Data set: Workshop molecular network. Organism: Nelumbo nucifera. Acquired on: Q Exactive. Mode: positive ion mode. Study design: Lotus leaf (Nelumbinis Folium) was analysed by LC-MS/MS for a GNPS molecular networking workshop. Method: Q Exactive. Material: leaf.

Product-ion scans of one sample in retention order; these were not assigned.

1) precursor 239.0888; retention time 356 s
{"msms": [[224.927,999],[84.960,759],[239.088,392],[105.034,157],[90.977,125],[197.890,113],[226.893,95],[57.071,82],[208.883,80],[206.915,79],[55.935,75],[219.896,67],[208.953,62],[72.938,61]]}

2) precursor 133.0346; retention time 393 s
{"msms": [[72.938,999],[56.943,793],[104.964,624],[74.953,612],[84.960,584],[90.948,457],[113.964,390],[88.969,324],[68.983,284],[118.943,271],[55.935,260],[86.953,240],[102.948,186],[86.993,139]]}

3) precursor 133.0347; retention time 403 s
{"msms": [[72.938,999],[56.943,637],[74.953,456],[104.964,448],[84.960,445],[90.948,383],[113.964,371],[88.969,241],[55.935,208],[68.983,184],[118.943,178],[86.953,176],[102.948,143],[119.019,104]]}

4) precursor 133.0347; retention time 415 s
{"msms": [[72.938,999],[56.943,574],[84.960,510],[104.964,453],[113.964,430],[74.953,404],[90.948,370],[55.935,218],[88.969,197],[118.943,174],[86.953,169],[68.983,165],[102.948,142],[86.993,111]]}

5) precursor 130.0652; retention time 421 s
{"msms": [[72.938,999],[113.964,770],[130.065,705],[55.935,367],[116.972,225],[56.943,201],[90.948,193],[70.942,143],[89.940,99],[90.904,91],[84.081,79],[84.960,78],[88.969,70],[88.953,69]]}

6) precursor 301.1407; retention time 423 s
{"msms": [[273.039,999],[245.044,569],[301.137,425],[107.049,294],[272.853,220],[269.117,195],[283.132,183],[254.844,165],[274.041,160],[217.049,146],[84.960,137],[274.852,111],[201.864,108],[197.891,91]]}

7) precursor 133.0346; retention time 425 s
{"msms": [[72.938,999],[84.960,582],[56.943,507],[104.964,419],[113.964,407],[74.953,393],[90.948,376],[55.935,209],[88.969,200],[68.983,164],[118.943,163],[86.953,138],[102.948,124],[119.019,101]]}

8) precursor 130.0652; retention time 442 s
{"msms": [[72.938,999],[113.964,789],[130.065,782],[55.935,374],[116.972,247],[90.948,192],[56.943,185],[70.942,138],[90.904,94],[84.081,93],[89.940,83],[84.960,79],[88.953,76],[88.969,69]]}

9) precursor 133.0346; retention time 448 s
{"msms": [[72.938,999],[84.960,512],[56.943,488],[113.964,459],[104.964,349],[90.948,344],[74.953,316],[55.935,186],[118.943,157],[88.969,152],[68.983,136],[86.953,131],[102.948,101],[86.993,92]]}

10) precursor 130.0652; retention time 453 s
{"msms": [[72.938,999],[113.964,743],[130.065,519],[55.935,403],[90.948,230],[116.972,220],[56.943,188],[70.942,129],[84.960,94],[89.940,89],[90.904,87],[84.081,80],[88.953,77],[88.969,76]]}

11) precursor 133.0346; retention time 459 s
{"msms": [[72.938,999],[84.960,573],[56.943,506],[113.964,441],[104.964,422],[90.948,365],[74.953,329],[55.935,217],[68.983,169],[118.943,161],[88.969,158],[86.953,143],[102.948,132],[119.019,95]]}

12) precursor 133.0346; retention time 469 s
{"msms": [[72.938,999],[84.960,571],[56.943,457],[113.964,452],[104.964,391],[90.948,343],[74.953,300],[55.935,203],[118.943,159],[88.969,157],[68.983,146],[86.953,126],[102.948,99],[119.019,92]]}

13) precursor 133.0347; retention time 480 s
{"msms": [[72.938,999],[84.960,630],[56.943,452],[113.964,452],[104.963,383],[90.948,372],[74.953,347],[55.935,233],[88.969,160],[118.943,154],[68.983,137],[102.948,128],[86.953,124],[86.993,84]]}

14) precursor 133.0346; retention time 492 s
{"msms": [[72.938,999],[84.960,749],[56.943,497],[113.964,458],[104.964,407],[90.948,398],[74.953,366],[55.935,219],[88.969,184],[118.943,160],[68.983,152],[86.953,130],[102.948,121],[86.993,98]]}

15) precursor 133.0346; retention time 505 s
{"msms": [[72.938,999],[84.960,786],[56.943,489],[113.964,474],[104.964,414],[90.948,411],[74.953,341],[55.935,220],[88.969,168],[118.943,166],[68.983,142],[119.019,127],[102.948,122],[86.953,117]]}

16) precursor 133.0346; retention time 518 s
{"msms": [[72.938,999],[84.960,748],[56.943,455],[113.964,417],[90.948,377],[104.964,376],[74.953,314],[55.935,201],[118.943,141],[88.969,126],[68.983,117],[102.948,115],[119.019,105],[86.953,101]]}

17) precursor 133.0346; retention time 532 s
{"msms": [[72.938,999],[84.960,737],[113.964,425],[90.948,405],[56.943,401],[104.963,359],[74.953,279],[55.935,231],[118.943,157],[68.983,121],[88.969,121],[102.948,110],[86.953,92],[86.993,86]]}

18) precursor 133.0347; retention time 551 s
{"msms": [[72.938,999],[84.960,679],[113.964,502],[56.943,396],[90.948,383],[104.964,343],[74.953,276],[55.935,215],[118.943,151],[68.983,125],[88.969,124],[102.948,108],[86.953,96],[86.993,93]]}

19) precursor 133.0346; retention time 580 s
{"msms": [[72.938,999],[84.960,798],[113.964,441],[56.943,404],[90.948,390],[104.963,327],[74.953,282],[55.935,215],[68.983,138],[88.969,129],[118.943,128],[102.948,95],[119.019,91],[86.993,84]]}

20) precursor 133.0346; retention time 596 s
{"msms": [[72.938,999],[84.960,830],[113.964,474],[90.948,391],[56.943,372],[104.963,326],[74.953,251],[55.935,228],[118.943,139],[68.983,127],[88.969,115],[102.948,105],[86.953,85],[86.993,83]]}

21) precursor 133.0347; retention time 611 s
{"msms": [[72.938,999],[84.960,813],[113.964,454],[90.948,406],[56.943,377],[104.964,349],[74.953,266],[55.935,238],[118.943,136],[68.983,128],[88.969,121],[102.948,111],[119.019,105],[86.993,92]]}

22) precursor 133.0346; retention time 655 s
{"msms": [[84.960,999],[72.938,956],[56.943,448],[113.964,428],[90.948,406],[104.964,395],[74.953,301],[55.935,273],[118.943,153],[68.983,143],[88.969,141],[102.948,135],[119.019,110],[86.953,108]]}

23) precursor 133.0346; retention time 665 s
{"msms": [[84.960,999],[72.938,918],[56.943,432],[90.948,418],[113.964,398],[104.963,396],[74.953,297],[55.935,261],[118.943,138],[68.983,137],[88.969,129],[102.948,120],[86.953,102],[86.993,93]]}

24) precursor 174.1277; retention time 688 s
{"msms": [[159.013,999],[113.964,631],[72.938,287],[141.958,219],[174.127,149],[160.013,115],[130.982,114],[144.997,103],[80.945,102],[161.009,100],[159.969,98],[116.966,90],[131.974,86],[97.969,57]]}

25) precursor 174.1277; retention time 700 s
{"msms": [[159.013,999],[113.964,571],[72.938,245],[141.958,207],[174.127,144],[160.013,122],[161.009,102],[144.997,96],[130.981,95],[116.966,91],[80.945,87],[131.974,83],[159.969,81],[156.997,62]]}

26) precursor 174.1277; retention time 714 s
{"msms": [[159.013,999],[113.964,596],[72.938,258],[141.958,209],[174.127,135],[161.009,116],[160.013,114],[130.982,106],[144.997,100],[159.969,90],[116.966,89],[80.945,82],[131.974,82],[156.997,62]]}

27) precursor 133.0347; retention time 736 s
{"msms": [[84.960,999],[72.938,725],[90.948,361],[56.943,358],[104.964,330],[113.964,318],[74.953,239],[55.935,218],[118.943,145],[88.969,112],[68.983,109],[119.019,99],[102.948,94],[86.993,90]]}

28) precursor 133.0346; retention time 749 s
{"msms": [[84.960,999],[72.938,786],[56.943,416],[90.948,380],[104.963,354],[113.964,311],[74.953,271],[55.935,235],[68.983,135],[118.943,129],[88.969,110],[86.993,102],[102.948,97],[119.019,94]]}

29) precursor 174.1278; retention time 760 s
{"msms": [[159.013,999],[113.964,585],[72.938,244],[141.958,192],[174.127,144],[160.013,109],[116.966,103],[130.982,102],[144.997,99],[80.945,95],[161.009,93],[159.969,83],[131.974,81],[156.997,57]]}

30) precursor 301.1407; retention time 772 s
{"msms": [[273.039,999],[245.044,585],[269.117,385],[107.049,382],[274.042,185],[301.138,136],[283.132,129],[175.075,126],[217.049,114],[246.047,96],[84.960,84],[270.120,80],[237.090,57],[145.065,54]]}

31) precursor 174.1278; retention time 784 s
{"msms": [[159.013,999],[113.964,587],[72.938,250],[141.958,201],[174.127,136],[160.013,114],[130.982,112],[161.009,108],[144.997,95],[116.966,92],[80.945,86],[159.969,84],[131.974,83],[156.997,61]]}

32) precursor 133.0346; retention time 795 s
{"msms": [[84.960,999],[72.938,594],[56.943,347],[90.948,339],[104.964,304],[113.964,238],[74.953,226],[55.935,199],[68.983,132],[118.943,132],[88.969,116],[119.019,98],[86.993,89],[102.948,84]]}

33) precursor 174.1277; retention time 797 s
{"msms": [[159.013,999],[113.964,560],[72.938,240],[141.958,197],[174.127,151],[161.009,119],[130.982,118],[160.013,114],[144.997,94],[116.966,87],[159.969,81],[80.946,78],[131.974,78],[156.997,65]]}

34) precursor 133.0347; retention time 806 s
{"msms": [[84.960,999],[72.938,584],[56.943,318],[90.948,316],[104.964,304],[74.953,220],[113.964,217],[55.935,183],[118.943,115],[68.983,115],[119.019,103],[86.993,96],[88.969,95],[102.948,73]]}

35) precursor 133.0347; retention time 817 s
{"msms": [[84.960,999],[72.938,719],[90.948,416],[56.943,377],[104.964,345],[113.964,278],[74.953,250],[55.935,234],[68.983,154],[118.943,146],[119.019,144],[86.993,123],[88.969,100],[102.948,100]]}

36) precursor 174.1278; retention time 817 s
{"msms": [[159.013,999],[113.964,569],[72.938,242],[141.958,200],[174.127,135],[160.013,118],[130.982,108],[161.009,97],[116.966,91],[144.997,90],[80.945,90],[159.969,88],[131.974,73],[156.997,61]]}

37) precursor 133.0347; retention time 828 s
{"msms": [[84.960,999],[72.938,593],[90.948,345],[104.964,308],[56.943,292],[113.964,213],[55.935,200],[74.953,184],[68.983,119],[118.943,110],[86.993,108],[119.019,104],[88.969,84],[102.948,82]]}

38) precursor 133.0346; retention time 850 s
{"msms": [[84.960,999],[72.938,516],[56.943,289],[90.948,285],[104.963,261],[113.964,203],[55.935,190],[74.953,189],[68.983,133],[119.019,110],[86.993,104],[118.943,102],[102.948,83],[88.969,77]]}

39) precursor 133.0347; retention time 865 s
{"msms": [[84.960,999],[72.938,571],[90.948,307],[56.943,304],[104.964,287],[74.953,210],[113.964,208],[55.935,203],[68.983,161],[119.019,123],[86.993,119],[118.943,118],[88.969,86],[102.948,84]]}

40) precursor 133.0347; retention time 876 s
{"msms": [[84.960,999],[72.938,500],[56.943,258],[90.948,253],[104.964,234],[113.964,176],[55.935,176],[74.953,175],[68.983,136],[119.019,117],[86.993,107],[118.943,85],[88.969,76],[86.953,61]]}

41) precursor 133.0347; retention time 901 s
{"msms": [[84.960,999],[72.938,483],[90.948,261],[56.943,253],[104.964,241],[55.935,183],[74.953,175],[113.964,169],[68.983,158],[86.993,125],[119.019,112],[118.943,111],[88.969,76],[102.948,73]]}

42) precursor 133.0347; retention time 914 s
{"msms": [[84.960,999],[72.938,454],[56.943,246],[90.948,237],[104.964,221],[74.953,171],[55.935,167],[113.964,163],[68.983,153],[119.019,122],[86.993,117],[118.943,87],[88.969,73],[102.948,66]]}

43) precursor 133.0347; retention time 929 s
{"msms": [[84.960,999],[72.938,431],[90.948,246],[56.943,238],[104.964,234],[55.935,162],[113.964,159],[74.953,158],[68.983,156],[119.019,127],[86.993,126],[118.943,90],[88.969,67],[102.948,61]]}

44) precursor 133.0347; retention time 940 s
{"msms": [[84.960,999],[72.938,387],[56.943,242],[90.948,237],[104.964,226],[68.983,163],[74.953,158],[55.935,154],[113.964,147],[86.993,133],[119.019,119],[118.943,101],[102.948,68],[88.969,67]]}

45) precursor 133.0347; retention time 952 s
{"msms": [[84.960,999],[72.938,404],[90.948,244],[56.943,236],[104.964,209],[74.953,181],[68.983,169],[55.935,159],[113.964,145],[86.993,120],[119.019,115],[118.943,94],[131.162,75],[88.969,67]]}

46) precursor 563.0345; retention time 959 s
{"msms": [[377.018,999],[378.021,252],[395.026,239],[359.007,176],[415.981,126],[375.000,69],[340.997,68],[427.979,67],[360.008,52],[393.014,45],[387.948,42],[401.964,38],[551.751,38],[397.972,37]]}

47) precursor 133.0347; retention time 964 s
{"msms": [[84.960,999],[72.938,384],[90.948,207],[104.964,201],[56.943,193],[68.983,148],[74.953,144],[55.935,143],[119.019,130],[113.964,126],[86.993,121],[131.162,105],[118.943,89],[105.003,72]]}

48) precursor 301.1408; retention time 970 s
{"msms": [[273.039,999],[245.044,558],[107.049,201],[274.042,175],[217.049,162],[283.132,134],[269.117,125],[246.048,85],[301.137,53],[175.075,42],[102.092,37],[284.136,37],[270.120,37],[189.090,36]]}

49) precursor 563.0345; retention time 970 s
{"msms": [[377.017,999],[395.027,210],[378.021,197],[359.005,192],[415.981,72],[340.996,64],[427.983,64],[419.028,48],[375.003,47],[359.954,42],[401.967,39],[416.989,39],[391.980,36],[401.018,34]]}

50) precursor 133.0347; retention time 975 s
{"msms": [[84.960,999],[72.938,359],[56.943,238],[90.948,231],[104.964,221],[68.983,171],[131.162,165],[74.953,158],[55.935,152],[113.964,139],[86.993,138],[119.019,130],[118.943,73],[88.969,65]]}

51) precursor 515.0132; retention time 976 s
{"msms": [[377.016,999],[375.001,261],[395.027,216],[359.007,199],[378.020,164],[393.013,156],[472.781,82],[396.031,77],[232.805,67],[277.320,66],[139.981,63],[235.169,62],[254.109,62]]}

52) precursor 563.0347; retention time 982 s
{"msms": [[377.017,999],[378.022,188],[359.008,167],[395.029,145],[415.980,73],[419.027,66],[427.982,59],[340.996,46],[375.003,45],[391.980,41],[359.955,39],[379.020,34],[401.018,30]]}

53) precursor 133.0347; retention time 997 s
{"msms": [[84.960,999],[72.938,335],[131.162,253],[56.943,214],[90.948,206],[104.964,187],[68.983,181],[119.019,149],[74.953,142],[86.993,131],[55.935,129],[113.964,94],[118.943,81],[88.969,69]]}

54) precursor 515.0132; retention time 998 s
{"msms": [[377.017,999],[375.004,342],[395.026,243],[393.012,143],[359.007,112],[378.021,100],[440.158,76],[80.876,65]]}

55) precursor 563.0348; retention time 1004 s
{"msms": [[377.017,999],[395.029,242],[378.021,231],[359.007,182],[415.982,83],[427.982,71],[340.997,54],[419.027,51],[401.018,49],[393.011,47],[375.001,46],[391.033,45],[373.969,39],[396.028,38]]}

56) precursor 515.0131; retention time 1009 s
{"msms": [[377.017,999],[375.003,313],[359.007,233],[395.027,223],[378.023,125],[393.011,123],[504.933,63]]}

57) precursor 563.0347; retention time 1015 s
{"msms": [[377.017,999],[395.029,218],[359.007,192],[378.021,189],[415.983,109],[419.028,77],[375.001,73],[427.978,64],[360.011,45],[340.998,44],[387.953,35],[401.966,33],[391.986,32],[379.024,32]]}

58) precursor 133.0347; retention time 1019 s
{"msms": [[84.960,999],[72.938,312],[131.162,290],[56.943,238],[68.983,193],[104.964,191],[90.948,189],[55.935,152],[74.953,137],[119.019,133],[86.993,129],[113.964,108],[118.943,87],[101.009,62]]}

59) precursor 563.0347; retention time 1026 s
{"msms": [[377.017,999],[359.006,235],[395.028,188],[378.020,182],[419.027,82],[415.981,68],[427.979,63],[375.007,50],[387.951,47],[360.012,40],[391.032,37],[340.998,35],[379.020,33],[396.029,33]]}

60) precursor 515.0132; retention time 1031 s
{"msms": [[377.018,999],[375.003,333],[395.028,291],[378.020,208],[359.008,118],[393.015,108],[76.932,66],[490.943,65]]}

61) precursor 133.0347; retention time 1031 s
{"msms": [[84.960,999],[131.163,319],[72.938,284],[56.943,221],[90.948,188],[104.964,179],[68.983,173],[74.953,158],[55.935,138],[86.993,129],[119.019,123],[113.964,96],[118.943,79],[88.969,66]]}

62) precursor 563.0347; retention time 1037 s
{"msms": [[377.017,999],[378.020,205],[395.027,202],[359.006,195],[415.981,102],[427.981,75],[374.998,67],[419.027,56],[391.983,45],[401.017,38],[340.998,34],[396.030,34],[387.948,30]]}

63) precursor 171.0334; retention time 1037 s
{"msms": [[159.013,999],[158.017,262],[157.018,252],[130.982,91],[144.997,85],[89.071,81],[116.966,71],[111.969,70],[156.998,63],[80.946,53],[141.970,49],[96.963,42],[128.951,41],[72.045,38]]}

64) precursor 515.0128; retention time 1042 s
{"msms": [[377.017,999],[375.004,328],[395.027,268],[359.007,179],[378.021,159],[393.011,118],[394.017,72],[396.032,60],[288.319,56],[203.895,53],[323.016,53],[75.075,44]]}

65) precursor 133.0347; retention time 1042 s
{"msms": [[84.960,999],[131.162,334],[72.938,276],[56.943,225],[104.964,205],[90.948,199],[68.983,168],[74.953,159],[55.935,152],[86.993,141],[119.019,133],[118.943,95],[113.964,86],[88.969,65]]}

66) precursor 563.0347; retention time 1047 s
{"msms": [[377.017,999],[359.007,189],[378.022,185],[395.028,170],[415.981,98],[427.981,62],[340.997,52],[419.028,51],[387.951,45],[375.001,42],[401.019,40],[391.984,37],[396.029,36],[360.008,34]]}

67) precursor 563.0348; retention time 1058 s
{"msms": [[377.017,999],[395.028,216],[378.021,200],[359.005,169],[375.001,84],[415.981,82],[427.980,71],[396.032,62],[340.998,61],[419.027,55],[391.983,49],[401.965,42],[377.066,41],[401.017,40]]}

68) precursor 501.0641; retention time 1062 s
{"msms": [[325.031,999],[323.015,257],[199.021,253],[326.034,184],[324.019,161],[181.011,130],[116.107,85],[399.025,76],[230.050,66],[438.663,63],[84.960,57],[177.902,54],[129.870,53],[87.071,50]]}

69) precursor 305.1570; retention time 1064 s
{"msms": [[305.157,999],[303.050,944],[84.960,103],[149.012,55],[203.882,40],[185.071,37],[289.125,33],[218.868,31],[219.875,30],[55.935,29]]}

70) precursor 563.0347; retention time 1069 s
{"msms": [[377.017,999],[359.008,196],[395.028,196],[378.020,165],[415.982,83],[340.997,74],[419.028,59],[391.985,50],[427.981,45],[401.018,44],[396.029,44],[387.953,41],[375.005,36]]}

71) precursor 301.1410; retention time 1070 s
{"msms": [[273.039,999],[245.044,547],[107.049,239],[274.042,184],[283.132,165],[269.117,151],[217.049,149],[246.048,90],[189.091,39],[270.121,38],[175.075,38],[284.134,31]]}

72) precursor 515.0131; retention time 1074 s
{"msms": [[377.018,999],[375.003,360],[359.006,239],[395.027,212],[393.013,206],[378.020,102],[340.996,94],[114.904,75],[219.846,56]]}

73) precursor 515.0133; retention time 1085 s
{"msms": [[377.017,999],[375.005,328],[395.029,301],[359.007,206],[378.021,118],[393.012,116],[405.011,110],[303.049,72],[376.006,71],[513.191,61],[273.075,55],[146.854,54],[137.916,52]]}

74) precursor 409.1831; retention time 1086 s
{"msms": [[409.183,999],[377.017,152],[303.049,123],[273.038,103],[301.034,84],[221.961,83],[381.009,72],[84.960,41],[388.895,41],[105.033,41],[239.972,39],[342.240,34],[55.935,34],[138.967,33]]}

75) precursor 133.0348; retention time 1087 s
{"msms": [[84.960,999],[131.162,392],[72.938,269],[56.943,221],[104.964,181],[68.983,181],[90.948,166],[86.993,148],[74.953,141],[119.019,129],[55.935,121],[113.964,76],[88.969,70],[118.943,70]]}

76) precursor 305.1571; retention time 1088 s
{"msms": [[305.157,999],[303.050,888],[84.960,80],[185.071,32],[149.012,27]]}

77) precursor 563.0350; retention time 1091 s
{"msms": [[377.018,999],[395.028,205],[359.007,174],[378.020,171],[419.026,94],[415.981,66],[401.018,58],[427.980,51],[375.004,40],[340.996,39],[396.031,38],[360.011,37],[387.951,34]]}

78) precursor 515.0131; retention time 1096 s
{"msms": [[377.017,999],[375.004,388],[395.026,291],[359.007,250],[393.012,172],[116.107,154],[378.020,83],[310.100,80],[362.326,73]]}

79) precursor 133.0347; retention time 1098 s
{"msms": [[84.960,999],[131.162,367],[72.938,239],[56.943,208],[68.983,196],[104.964,183],[90.948,163],[74.953,139],[119.019,123],[86.993,122],[55.935,116],[113.964,75],[118.943,65],[88.969,60]]}

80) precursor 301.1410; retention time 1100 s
{"msms": [[273.039,999],[245.044,598],[107.049,438],[269.117,424],[283.133,195],[274.042,185],[217.049,141],[175.075,108],[270.120,92],[246.048,88],[284.136,50],[145.065,47],[137.060,46],[237.091,45]]}

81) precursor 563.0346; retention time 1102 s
{"msms": [[377.017,999],[395.029,204],[378.020,195],[359.008,184],[415.982,64],[427.981,59],[419.027,55],[401.018,47],[377.066,41],[375.005,37],[391.981,36],[396.034,31],[387.951,31]]}

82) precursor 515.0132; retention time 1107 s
{"msms": [[377.017,999],[375.003,340],[395.027,273],[116.107,269],[378.020,244],[393.011,186],[359.008,149],[293.264,65],[405.014,60],[303.700,53],[188.164,53],[246.303,52],[100.876,51]]}

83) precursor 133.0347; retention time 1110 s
{"msms": [[84.960,999],[131.162,359],[72.938,228],[56.943,197],[68.983,190],[104.964,169],[90.948,165],[74.953,144],[86.993,136],[119.019,136],[55.935,120],[118.943,79],[113.964,77],[88.969,67]]}

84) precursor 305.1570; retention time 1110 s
{"msms": [[303.050,999],[305.157,781],[84.960,66],[149.012,30]]}

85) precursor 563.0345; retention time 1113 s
{"msms": [[377.018,999],[359.007,185],[378.021,160],[395.027,160],[415.981,90],[427.982,76],[375.002,58],[419.029,45],[340.997,44],[391.985,44],[360.008,43],[377.066,43],[401.020,42],[387.949,38]]}

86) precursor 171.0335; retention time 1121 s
{"msms": [[159.013,999],[157.018,264],[158.017,258],[130.982,103],[144.997,82],[89.071,77],[116.966,74],[156.998,61],[111.968,56],[80.946,51],[96.963,44],[141.970,39],[128.951,37],[72.045,37]]}

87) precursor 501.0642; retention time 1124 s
{"msms": [[325.031,999],[323.016,269],[326.034,230],[199.021,178],[324.021,166],[181.010,78],[419.444,77],[428.385,74],[361.040,72],[463.524,67],[289.955,67],[379.183,66],[277.808,63],[414.952,60]]}

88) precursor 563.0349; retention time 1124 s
{"msms": [[377.018,999],[378.021,239],[359.006,224],[395.028,203],[427.982,93],[415.981,86],[340.997,73],[396.029,47],[388.959,40],[391.033,38],[401.018,36],[419.029,35],[375.003,33],[387.949,31]]}

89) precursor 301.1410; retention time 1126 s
{"msms": [[273.039,999],[245.044,571],[107.049,471],[269.117,445],[283.133,205],[274.042,203],[217.049,146],[175.075,97],[246.048,93],[270.120,91],[145.065,87],[137.060,59],[237.091,58],[189.091,54]]}

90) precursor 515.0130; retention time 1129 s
{"msms": [[377.018,999],[375.001,289],[116.107,269],[395.027,242],[378.021,207],[359.006,202],[393.013,176],[396.033,88],[373.980,81],[95.879,76],[113.863,68],[198.920,67],[192.064,62],[52.997,58]]}

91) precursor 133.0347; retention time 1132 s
{"msms": [[84.960,999],[131.162,320],[72.938,241],[56.943,195],[104.964,183],[90.948,181],[68.983,179],[74.953,153],[86.993,133],[119.019,129],[55.935,123],[118.943,79],[88.969,70],[113.964,64]]}
